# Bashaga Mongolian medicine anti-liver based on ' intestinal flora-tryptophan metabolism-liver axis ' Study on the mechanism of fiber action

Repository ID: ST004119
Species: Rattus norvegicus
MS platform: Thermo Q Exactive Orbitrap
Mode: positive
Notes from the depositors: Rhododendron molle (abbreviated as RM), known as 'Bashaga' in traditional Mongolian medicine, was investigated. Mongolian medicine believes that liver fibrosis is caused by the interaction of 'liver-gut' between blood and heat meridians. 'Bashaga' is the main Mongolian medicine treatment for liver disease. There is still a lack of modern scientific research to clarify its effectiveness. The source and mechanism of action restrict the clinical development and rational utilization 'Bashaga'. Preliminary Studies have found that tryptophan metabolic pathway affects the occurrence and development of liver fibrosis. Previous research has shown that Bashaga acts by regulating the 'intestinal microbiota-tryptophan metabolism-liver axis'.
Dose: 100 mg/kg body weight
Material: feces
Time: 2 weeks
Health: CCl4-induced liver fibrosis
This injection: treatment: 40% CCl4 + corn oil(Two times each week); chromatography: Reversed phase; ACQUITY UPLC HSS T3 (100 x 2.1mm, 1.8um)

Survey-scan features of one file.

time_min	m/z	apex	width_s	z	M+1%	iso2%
3.07	112.967	5.4e5	48	-	-	-
3.07	280.154	5.1e5	11	-	-	-
3.07	236.128	5.0e5	21	-	-	-
3.07	348.156	4.3e5	15	-	-	-
3.07	255.170	4.2e5	13	-	-	-
3.07	197.081	4.0e5	11	-	-	-
3.07	338.171	4.0e5	19	-	-	-
3.07	362.171	4.0e5	11	-	-	-
3.07	362.207	3.8e5	11	-	-	-
3.07	339.155	3.7e5	38	-	-	-
3.07	366.166	3.5e5	17	-	-	-
3.07	287.889	3.1e5	21	-	-	-
3.07	348.192	3.0e5	17	-	-	-
3.07	335.124	2.7e5	9	-	-	-
3.07	352.187	2.7e5	19	-	-	-
3.07	126.092	2.7e5	11	-	-	-
3.07	294.134	2.6e5	15	-	-	-
3.07	322.176	2.6e5	30	-	-	-
3.07	293.113	2.5e5	17	-	-	-
3.07	330.202	2.4e5	11	-	-	-
3.10	111.969	2.0e6	89	-	-	-
3.10	165.983	1.7e6	62	-	-	-
3.10	171.993	1.4e6	40	-	-	-
3.10	257.186	1.4e6	9	-	-	-
3.10	140.071	1.3e6	11	-	-	-
3.10	110.522	1.2e6	9	-	-	-
3.10	339.191	8.5e5	13	-	-	-
3.10	216.123	8.4e5	13	-	-	-
3.10	254.102	7.4e5	9	-	-	-
3.10	199.975	7.0e5	30	-	-	-
3.10	155.070	5.9e5	13	-	-	-
3.10	180.990	5.7e5	57	-	-	-
3.10	228.069	5.3e5	9	-	-	-
3.10	215.092	5.0e5	13	-	-	-
3.10	130.065	4.6e5	13	-	-	-
3.10	284.149	4.6e5	25	-	-	-
3.10	293.149	4.3e5	21	-	-	-
3.10	233.128	4.0e5	11	-	-	-
3.10	291.134	3.9e5	19	-	-	-
3.10	391.186	3.8e5	21	-	-	-
3.10	337.176	3.6e5	40	-	-	-
3.10	292.129	3.5e5	11	-	-	-
3.10	198.124	3.3e5	11	-	-	-
3.10	199.988	3.3e5	64	-	-	-
3.10	264.159	3.1e5	15	-	-	-
3.10	195.065	3.1e5	34	-	-	-
3.10	282.181	2.9e5	21	-	-	-
3.10	357.213	2.9e5	11	-	-	-
3.10	282.170	2.1e5	17	-	-	-
3.10	261.123	2.1e5	26	-	-	-
3.14	237.160	2.3e6	15	1	16	-
3.14	190.050	1.7e6	9	-	-	-
3.14	146.118	1.5e6	9	-	-	-
3.14	311.160	1.4e6	11	-	-	-
3.14	303.006	1.3e6	6	-	-	-
3.14	281.186	9.1e5	13	-	-	-
3.14	346.115	8.9e5	6	-	-	-
3.14	183.102	8.8e5	13	-	-	-
3.14	116.071	8.6e5	36	-	-	-
3.14	313.139	7.2e5	21	-	-	-
3.14	207.077	6.9e5	6	-	-	-
3.14	235.144	6.7e5	19	-	-	-
3.14	327.191	6.0e5	26	-	-	-
3.14	156.102	6.0e5	9	-	-	-
3.14	172.956	5.4e5	34	-	-	-
3.14	305.150	5.1e5	21	-	-	-
3.14	178.991	5.0e5	105	-	-	-
3.14	195.994	4.3e5	40	-	-	-
3.14	381.227	4.2e5	17	-	-	-
3.14	222.149	3.9e5	15	-	-	-
3.14	249.123	3.7e5	26	-	-	-
3.14	252.159	3.4e5	19	-	-	-
3.14	296.150	3.4e5	27	-	-	-
3.14	288.181	3.3e5	13	-	-	-
3.14	344.181	3.0e5	17	-	-	-
3.14	167.999	2.9e5	36	-	-	-
3.14	138.480	2.8e5	30	-	-	-
3.14	363.192	2.6e5	11	-	-	-
3.14	113.960	2.1e5	17	-	-	-
3.14	154.984	1.8e5	15	-	-	-
3.14	314.069	1.8e5	9	-	-	-
3.17	261.145	1.9e6	11	-	-	-
3.17	146.060	1.6e6	11	-	-	-
3.17	319.165	1.6e6	11	-	-	-
3.17	155.994	1.2e6	68	-	-	-
3.17	345.181	8.9e5	6	-	-	-
3.17	555.318	7.8e5	9	-	-	-
3.17	236.055	7.0e5	9	-	-	-
3.17	324.217	5.8e5	9	-	-	-
3.17	311.106	5.2e5	9	-	-	-
3.17	187.108	3.9e5	11	-	-	-
3.17	351.191	3.3e5	11	-	-	-
3.17	337.139	3.1e5	23	-	-	-
3.17	291.170	2.3e5	17	-	-	-
3.17	303.134	2.3e5	26	-	-	-
3.17	150.055	2.2e5	9	-	-	-
3.17	443.275	2.1e5	19	-	-	-
3.17	174.954	2.0e5	13	-	-	-
3.21	385.176	2.3e6	9	-	-	-
3.21	248.149	1.1e6	15	-	-	-
3.21	190.134	1.1e6	9	-	-	-
3.21	335.160	1.0e6	13	-	-	-
3.21	134.097	9.7e5	11	-	-	-
3.21	311.196	8.3e5	13	-	-	-
3.21	457.197	6.6e5	9	-	-	-
3.21	376.139	3.9e5	11	-	-	-
3.25	180.102	1.9e6	13	-	-	-
3.25	234.124	1.8e6	11	-	-	-
3.25	220.155	1.6e6	11	-	-	-
3.25	249.160	1.0e6	13	-	-	-
3.25	260.103	8.9e5	9	-	-	-
3.25	295.129	8.7e5	9	-	-	-
3.25	266.175	5.7e5	9	-	-	-
3.25	273.181	5.3e5	7	-	-	-
3.25	321.181	5.0e5	21	-	-	-
3.25	115.076	4.8e5	9	-	-	-
3.25	307.165	4.7e5	13	-	-	-
3.25	278.114	4.7e5	9	-	-	-
3.25	321.145	4.5e5	30	-	-	-
3.25	332.218	4.2e5	13	-	-	-
3.25	141.091	2.5e5	19	-	-	-
3.25	287.139	2.3e5	11	-	-	-
3.28	245.186	2.2e6	13	1	19	-
3.28	286.144	1.9e6	6	-	-	-
3.28	349.176	1.2e6	11	-	-	-
3.28	247.108	8.9e5	11	-	-	-
3.28	263.139	8.2e5	25	-	-	-
3.28	333.181	7.8e5	13	-	-	-
3.28	324.163	6.8e5	9	-	-	-
3.28	285.123	5.9e5	15	-	-	-
3.28	251.175	5.3e5	15	-	-	-
3.28	166.991	4.4e5	60	-	-	-
3.28	308.186	3.4e5	11	-	-	-
3.28	180.066	1.7e5	19	-	-	-
3.32	377.145	9.0e5	11	-	-	-
3.32	498.281	4.8e5	11	-	-	-
3.35	302.196	2.3e6	8	-	-	-
3.35	307.985	2.3e6	13	-	-	-
3.35	344.033	1.5e6	8	-	-	-
3.35	161.047	1.3e6	13	-	-	-
3.35	161.012	1.2e6	6	-	-	-
3.35	349.012	1.1e6	6	-	-	-
3.35	194.118	1.1e6	8	-	-	-
3.35	322.201	1.1e6	13	-	-	-
3.35	158.523	1.0e6	6	-	-	-
3.35	476.306	9.8e5	8	-	-	-
3.35	244.097	9.4e5	6	-	-	-
3.35	248.139	9.0e5	6	-	-	-
3.35	144.044	8.8e5	8	-	-	-
3.35	315.166	8.8e5	11	-	-	-
3.35	262.119	7.9e5	8	-	-	-
3.35	432.280	7.5e5	11	-	-	-
3.35	181.525	7.3e5	6	-	-	-
3.35	211.108	6.7e5	13	-	-	-
3.35	330.238	6.0e5	8	-	-	-
3.35	308.243	5.8e5	11	-	-	-
3.35	247.144	5.7e5	11	-	-	-
3.35	207.053	5.7e5	8	-	-	-
3.35	164.071	5.7e5	8	-	-	-
3.35	313.162	5.4e5	8	-	-	-
3.35	286.176	5.1e5	40	-	-	-
3.35	355.222	5.0e5	6	-	-	-
3.35	268.166	4.8e5	17	-	-	-
3.35	241.107	4.4e5	15	-	-	-
3.35	323.196	3.9e5	11	-	-	-
3.35	274.201	3.7e5	23	-	-	-
3.35	158.986	3.7e5	32	-	-	-
3.35	359.228	3.6e5	13	-	-	-
3.35	338.207	3.6e5	19	-	-	-
3.35	346.233	3.5e5	6	-	-	-
3.35	316.223	3.4e5	17	-	-	-
3.35	277.118	3.0e5	30	-	-	-
3.35	236.164	3.0e5	13	-	-	-
3.35	312.191	2.9e5	11	-	-	-
3.35	298.129	2.8e5	8	-	-	-
3.35	301.085	2.7e5	13	-	-	-
3.35	333.144	2.6e5	21	-	-	-
3.35	360.238	2.6e5	15	-	-	-
3.35	362.254	2.3e5	11	-	-	-
3.39	230.042	1.8e6	6	-	-	-
3.39	520.280	1.5e6	9	-	-	-
3.39	138.055	1.5e6	11	-	-	-
3.39	459.212	1.3e6	13	-	-	-
3.39	279.170	1.3e6	13	-	-	-
3.39	440.190	1.1e6	9	-	-	-
3.39	354.145	9.3e5	9	-	-	-
3.39	225.148	9.1e5	13	-	-	-
3.39	148.039	7.6e5	8	-	-	-
3.39	342.202	5.2e5	11	-	-	-
3.39	302.207	4.5e5	26	-	-	-
3.39	289.118	3.7e5	13	-	-	-
3.39	482.286	3.4e5	25	-	-	-
3.39	212.128	3.3e5	8	-	-	-
3.39	281.100	3.1e5	6	-	-	-
3.39	333.242	2.6e5	15	-	-	-
3.42	207.138	7.9e5	15	-	-	-
3.42	375.191	6.5e5	19	-	-	-
3.46	110.522	1.9e6	26	-	-	-
3.46	243.123	1.8e6	11	-	-	-
3.46	333.133	1.8e6	9	-	-	-
